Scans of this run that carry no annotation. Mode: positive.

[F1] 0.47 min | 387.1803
mass/charge: 96.913 102.946 104.942 108.877 118.960 126.919 136.950 144.929 203.045 232.876 244.980 262.935 265.027 280.984 369.079
I: 4 3 100 3 9 18 3 5 1 4 4 15 8 30 4

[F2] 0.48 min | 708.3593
mass/charge: 204.152 206.058 628.237 646.283 689.660 690.236
I: 3 17 8 100 2 63

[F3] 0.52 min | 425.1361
mass/charge: 211.077 212.883 248.863 256.812 295.088 297.006 305.063 317.208 324.182 331.175 365.152 366.409 381.338 383.100 388.770 389.328 393.402 406.336 407.288 408.220 409.148 416.392
I: 14 11 8 21 8 11 12 30 16 10 39 14 8 8 27 13 10 44 100 64 25 13

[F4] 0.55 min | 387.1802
mass/charge: 96.924 102.926 104.981 108.977 118.949 126.912 137.083 144.906 203.058 232.991 244.965 262.971 265.032 280.985 369.173
I: 4 3 100 3 9 18 3 5 2 4 4 14 9 28 4

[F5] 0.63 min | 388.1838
mass/charge: 96.900 97.979 104.953 105.978 109.051 119.066 120.050 126.927 127.924 137.080 137.944 144.920 234.061 245.129 246.109 262.963 263.925 265.098 265.989 280.995 281.982 370.088
I: 7 2 100 61 4 10 4 23 7 4 2 6 3 3 2 8 16 6 8 21 32 9

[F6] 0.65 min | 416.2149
mass/charge: 97.000 109.039 117.034 118.053 118.994 119.953 126.975 128.060 133.033 134.091 152.045 247.997 260.049 277.046 278.116 279.152 280.039 295.029 295.975 326.999 328.008 398.426
I: 2 2 2 2 100 59 9 4 5 3 2 2 2 2 4 3 3 9 14 2 7 5

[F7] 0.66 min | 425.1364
mass/charge: 113.045 122.954 136.963 263.183 299.051 305.095 309.044 310.957 313.950 319.040 325.046 350.310 365.065 367.223 369.272 384.765 386.724 388.810 403.972 406.305 407.265 408.140
I: 6 5 6 6 11 13 5 8 7 10 5 5 19 5 5 5 9 12 14 30 100 11

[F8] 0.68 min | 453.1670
mass/charge: 141.091 171.137 192.182 213.000 239.133 252.984 313.324 327.273 340.047 375.455 392.955 395.127 408.678 411.129 412.268 417.135 418.418 429.049 430.323 430.957 434.240 435.208
I: 4 6 3 4 6 19 7 4 7 3 9 8 24 8 21 10 7 11 11 12 46 100

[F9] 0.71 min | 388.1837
mass/charge: 97.050 102.996 103.988 104.958 105.986 109.059 118.936 120.030 126.914 128.031 137.057 145.012 233.059 234.061 246.091 262.976 263.948 265.129 266.039 280.962 281.989 370.084
I: 4 3 3 100 51 3 10 6 18 9 4 5 4 2 2 8 15 4 8 13 29 8

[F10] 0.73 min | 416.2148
mass/charge: 117.013 117.973 118.998 119.963 127.026 128.004 132.963 134.017 151.062 152.068 247.051 248.054 276.999 278.139 279.151 280.122 295.065 296.006 297.352 327.050 327.999 398.064
I: 3 2 100 60 7 5 7 5 1 2 1 2 2 4 1 2 13 17 1 2 5 7

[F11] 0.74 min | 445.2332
mass/charge: 245.015 261.104 274.833 307.323 341.033 355.051 398.952 427.200 428.921
I: 1 1 49 1 7 1 1 17 100

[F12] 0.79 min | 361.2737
mass/charge: 90.961 105.049 116.940 119.016 120.968 128.933 130.967 132.975 144.989 147.114 156.983 161.048 171.032 175.059 185.032 187.155 199.046 201.071 203.081 213.081 269.154 287.170
I: 11 11 17 22 12 14 24 17 12 11 20 11 26 16 15 13 12 13 64 12 100 19

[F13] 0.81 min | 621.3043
mass/charge: 269.251 287.275 305.214 309.145 335.104 343.274 354.143 361.189 377.132 437.492 439.319 441.504 449.673 459.095 547.227 575.212 575.862 584.827 585.450 589.320 603.158 604.464
I: 17 9 1 1 12 3 2 75 1 1 2 3 1 2 2 2 1 6 3 1 100 2

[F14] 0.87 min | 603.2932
mass/charge: 154.999 171.109 185.112 189.078 199.092 203.191 245.228 259.210 261.080 265.304 269.175 287.160 299.002 316.995 333.114 335.016 343.251 361.186 415.135 441.168 449.227 585.171
I: 5 2 2 6 3 5 2 4 3 2 90 65 6 23 2 11 5 100 2 10 3 39

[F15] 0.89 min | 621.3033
mass/charge: 261.137 269.162 287.288 317.111 335.049 343.319 361.254 379.393 441.396 467.173 585.345 602.601 603.202 604.334
I: 1 15 5 1 10 2 32 2 2 1 3 3 100 3

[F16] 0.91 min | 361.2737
mass/charge: 90.936 105.071 116.981 119.061 120.984 128.943 131.005 132.986 145.007 147.037 156.997 161.091 171.005 175.030 185.175 189.183 199.058 201.043 203.090 269.129 287.182 343.171
I: 13 15 19 21 12 18 21 19 13 12 19 12 22 14 16 12 14 16 67 100 20 12

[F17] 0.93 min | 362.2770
mass/charge: 105.037 107.122 117.034 119.064 120.103 121.112 131.076 133.062 146.082 171.015 172.157 186.155 188.140 199.231 203.136 204.193 269.147 270.173 287.224 288.088 318.162 344.273
I: 13 13 13 23 14 13 18 15 12 24 14 23 16 19 48 60 39 100 19 19 13 20

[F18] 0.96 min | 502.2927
mass/charge: 203.173 269.133 287.130 330.383 361.192 441.123 459.219 484.153
I: 1 5 5 1 81 11 3 100

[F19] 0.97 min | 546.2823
mass/charge: 151.044 203.028 269.221 287.244 361.168 374.319 441.157 459.400 485.121 500.231 508.437 511.098 528.084 529.137
I: 1 1 10 15 37 5 33 2 15 1 2 2 100 1

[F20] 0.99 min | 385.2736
mass/charge: 90.960 105.042 116.971 118.968 121.010 128.990 130.989 133.068 145.084 146.969 157.075 159.130 161.064 169.100 171.126 173.140 183.116 185.034 199.052 201.044 214.888 367.221
I: 51 64 59 61 46 64 92 64 96 71 58 45 71 46 60 59 47 49 51 46 100 75

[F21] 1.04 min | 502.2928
mass/charge: 203.161 269.207 287.140 330.255 361.189 441.138 459.120 484.138
I: 1 6 6 2 85 12 3 100

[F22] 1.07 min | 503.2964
mass/charge: 221.120 269.262 270.167 280.957 287.189 288.189 331.233 341.096 361.234 362.190 415.052 441.133 442.192 460.158 485.144
I: 1 3 4 11 1 5 1 1 9 70 2 2 9 4 100

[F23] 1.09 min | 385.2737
mass/charge: 90.913 93.049 104.962 116.946 118.971 129.058 130.984 133.079 135.065 143.014 145.013 146.964 157.014 159.126 161.135 169.016 170.999 173.085 183.128 185.038 197.048 199.082
I: 59 40 68 66 66 65 100 70 40 55 83 49 62 55 48 52 67 56 46 49 40 42

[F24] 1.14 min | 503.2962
mass/charge: 270.159 280.983 287.136 288.255 331.285 361.199 362.202 405.398 415.001 441.205 442.160 460.127 484.439 485.119
I: 5 8 1 4 1 9 72 1 1 1 11 3 1 100

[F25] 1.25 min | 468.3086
mass/charge: 156.036 184.023 313.214 327.326 450.214 451.355
I: 3 20 39 2 100 3

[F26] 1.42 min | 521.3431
mass/charge: 183.988 184.991 283.088 502.313 503.299 504.909
I: 42 11 2 1 100 2

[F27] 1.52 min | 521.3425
mass/charge: 183.945 184.982 502.513 503.260
I: 41 12 2 100

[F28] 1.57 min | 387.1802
mass/charge: 96.995 102.926 104.971 108.874 118.940 126.927 137.066 144.913 203.165 232.929 245.061 262.906 265.035 280.958 369.126
I: 5 2 100 3 10 16 3 6 1 5 4 16 9 31 4

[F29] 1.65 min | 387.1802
mass/charge: 96.896 102.971 104.982 108.904 118.955 126.901 137.084 145.001 203.026 223.140 233.035 245.045 262.923 265.082 280.997 369.118
I: 6 4 100 3 9 16 3 5 1 1 5 4 16 10 29 6

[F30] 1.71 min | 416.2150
mass/charge: 117.068 119.010 119.981 127.002 128.005 132.961 134.069 144.866 151.104 151.994 246.968 248.045 277.019 277.976 279.061 280.152 295.013 296.026 328.040 398.187
I: 2 100 60 7 3 7 4 2 2 2 1 2 4 6 2 2 8 14 1 3

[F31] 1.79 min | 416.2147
mass/charge: 96.991 108.967 117.057 117.956 118.997 119.971 126.906 128.020 132.981 133.931 144.987 151.069 247.112 248.092 260.081 276.935 278.007 279.149 280.083 295.021 296.040 398.199
I: 1 1 2 1 100 58 8 2 7 4 1 2 1 2 1 3 4 2 2 11 14 2

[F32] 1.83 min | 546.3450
mass/charge: 183.960 185.062 186.089 485.316 526.424 528.276 529.168
I: 36 11 9 1 3 100 6

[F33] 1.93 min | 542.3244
mass/charge: 183.968 483.329 524.248 524.957
I: 42 36 100 2

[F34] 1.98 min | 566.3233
mass/charge: 183.962 383.369 507.188 548.294
I: 36 2 100 95

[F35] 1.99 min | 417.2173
mass/charge: 117.026 118.094 118.979 119.969 120.973 126.882 128.000 133.055 134.055 135.056 150.934 248.007 249.087 260.183 277.948 279.021 281.054 295.093 295.988 297.029 329.109 399.203
I: 2 1 100 65 17 7 2 6 4 2 2 3 2 2 2 5 3 2 9 15 4 5

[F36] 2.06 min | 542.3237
mass/charge: 183.994 483.220 524.306 525.374
I: 41 28 100 1

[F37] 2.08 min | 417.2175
mass/charge: 109.023 117.069 118.995 119.968 120.989 126.930 127.995 129.063 133.042 133.967 135.006 247.071 277.958 279.109 281.147 295.156 296.026 297.014 329.098 343.051 359.223 399.334
I: 2 3 100 72 20 10 4 3 5 5 2 2 4 5 3 3 10 13 2 2 1 6

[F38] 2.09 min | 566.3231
mass/charge: 184.082 507.193 548.251
I: 32 100 87

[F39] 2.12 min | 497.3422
mass/charge: 125.036 183.988 185.098 437.169 479.270 479.844
I: 1 39 11 3 100 2

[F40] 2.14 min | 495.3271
mass/charge: 124.970 183.977 185.080 437.226 477.301
I: 2 37 8 15 100

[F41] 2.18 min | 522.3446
mass/charge: 183.972 184.948 186.130 476.972 502.451 503.699 504.281 506.061
I: 36 12 7 1 3 3 100 1

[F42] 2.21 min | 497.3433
mass/charge: 183.966 184.989 437.260 479.299
I: 40 11 4 100

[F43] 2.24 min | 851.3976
mass/charge: 437.209 549.471 551.542 575.320 576.413 577.490 578.373 579.592 605.678 831.313 833.595 836.405
I: 32 4 50 2 12 100 3 2 2 2 8 4

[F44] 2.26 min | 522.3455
mass/charge: 183.988 184.988 186.010 502.344 504.257
I: 34 11 9 4 100

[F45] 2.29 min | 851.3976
mass/charge: 437.255 439.138 446.221 550.771 551.540 576.384 577.414 578.690 605.857 608.820 765.952 768.238 833.392 834.134
I: 26 1 2 1 33 6 100 1 2 3 2 1 4 4

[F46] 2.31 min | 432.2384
mass/charge: 166.000 219.091 244.733 247.928 251.182 291.715 342.008 343.059 343.991 359.950 372.320 374.406 387.051 388.364 391.364 395.967 397.258 400.195 414.314 415.142
I: 3 3 15 17 4 24 18 84 100 7 7 6 16 3 3 16 19 13 64 56

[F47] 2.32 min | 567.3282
mass/charge: 184.074 185.063 383.265 384.279 429.472 433.202 507.199 508.191 514.294 521.038 537.719 548.291 549.305
I: 48 5 1 4 2 2 71 100 2 4 1 41 93

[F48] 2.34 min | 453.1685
mass/charge: 141.047 181.137 182.041 187.182 208.147 210.221 283.048 284.141 313.232 353.137 355.091 378.232 381.415 393.780 395.055 404.182 407.118 408.210 409.318 433.954 435.248 436.456
I: 6 5 6 4 6 17 6 5 7 11 3 6 6 18 18 3 100 16 11 12 91 11

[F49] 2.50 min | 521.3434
mass/charge: 183.957 185.003 502.332 503.294
I: 43 11 3 100

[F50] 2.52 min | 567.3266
mass/charge: 183.940 185.106 383.290 384.289 429.294 433.052 507.226 508.240 548.284 549.262
I: 36 3 1 1 2 2 100 80 67 51

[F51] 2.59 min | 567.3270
mass/charge: 184.003 185.010 383.378 507.239 508.195 548.287 549.266
I: 25 1 1 100 53 59 39

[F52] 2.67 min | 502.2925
mass/charge: 203.153 269.131 287.169 330.281 361.218 441.273 443.163 457.163 459.333 484.111 485.283
I: 2 4 6 2 51 12 24 3 4 100 14

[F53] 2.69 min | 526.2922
mass/charge: 124.937 154.969 180.911 184.914 199.140 201.205 293.272 311.240 385.229 437.230 440.270 458.842 465.247 467.286 507.504 508.162 509.326
I: 5 1 23 1 1 2 5 8 67 1 1 1 9 6 3 100 12

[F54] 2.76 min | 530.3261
mass/charge: 169.984 184.048 359.297 361.209 485.251 512.186
I: 19 2 1 17 6 100

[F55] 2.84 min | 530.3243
mass/charge: 169.976 183.931 359.240 361.193 407.212 471.316 485.213 512.195 512.762
I: 23 1 2 13 1 1 4 100 2

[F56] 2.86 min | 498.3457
mass/charge: 184.020 185.016 186.092 437.376 478.383 480.322 481.134
I: 26 12 10 4 4 100 2

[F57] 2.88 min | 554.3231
mass/charge: 170.019 177.088 385.214 442.298 479.300 509.176 536.216 548.269
I: 18 1 18 2 2 2 100 1

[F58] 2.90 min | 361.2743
mass/charge: 91.039 105.048 117.045 119.059 121.001 129.081 131.081 132.992 145.032 147.113 156.962 159.078 161.063 171.102 175.110 185.010 187.063 199.147 201.038 203.088 269.166 287.168
I: 18 15 22 30 14 15 29 24 14 16 24 18 18 27 18 18 17 17 23 79 100 16

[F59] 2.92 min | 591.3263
mass/charge: 408.308 531.212 532.200 572.453 573.266 574.279
I: 2 17 100 1 16 15

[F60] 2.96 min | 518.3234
mass/charge: 183.957 363.293 459.200 500.307
I: 32 2 100 92

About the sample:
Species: Mus musculus
MS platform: LTQ-FT Thermo Scientific
Material: hepatocyte lipid droplets
Treatment: fed high-fat diet
Genotype: wild type
Method: phospholipid positive mode LC-MS, FT-ICR
Project: MetaboLights MTBLS26 - GNPS Lipidomic analysis of lipid droplets from murine hepatocytes reveals distinct signatures for nutritional stress.
MassIVE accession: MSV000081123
